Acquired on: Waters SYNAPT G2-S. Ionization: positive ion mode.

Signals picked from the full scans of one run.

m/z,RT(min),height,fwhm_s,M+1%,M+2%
612.773,3.18,2.7e2,10,-,-
474.836,3.18,2.4e2,7,-,-
384.873,3.18,2.2e2,9,-,-
564.798,3.18,1.7e2,10,-,-
159.956,3.18,1.6e2,9,-,-
292.073,3.18,1.5e2,8,-,-
368.237,3.19,5.1e2,38,-,-
224.964,3.19,5.0e2,13,-,-
576.806,3.19,3.8e2,8,-,-
208.913,3.19,3.6e2,36,-,-
139.988,3.19,3.4e2,127,-,-
361.905,3.19,2.9e2,4,-,-
356.882,3.19,2.9e2,17,-,-
413.868,3.19,2.8e2,9,-,-
526.834,3.19,2.2e2,12,-,-
456.871,3.19,2.1e2,14,-,-
396.883,3.19,2.1e2,15,-,-
515.843,3.21,5.3e2,12,-,-
310.920,3.21,4.1e2,23,-,-
372.881,3.21,4.1e2,26,-,-
346.902,3.21,4.0e2,8,-,-
434.845,3.21,3.8e2,33,-,-
410.892,3.21,3.6e2,35,-,-
276.922,3.21,3.2e2,22,-,-
167.977,3.21,3.1e2,28,-,-
272.947,3.21,3.1e2,14,-,-
286.892,3.21,3.1e2,11,-,-
431.826,3.21,2.8e2,14,-,-
258.926,3.21,2.7e2,35,-,-
228.969,3.21,2.7e2,11,-,-
480.854,3.21,2.4e2,15,-,-
379.194,3.21,2.4e2,12,-,-
219.946,3.21,2.1e2,14,-,-
350.895,3.21,2.1e2,10,-,-
126.988,3.21,1.7e2,10,-,-
294.922,3.23,5.1e2,10,-,-
394.886,3.23,4.3e2,13,-,-
272.936,3.23,3.8e2,7,-,-
364.881,3.23,3.7e2,33,-,-
371.903,3.23,3.5e2,33,-,-
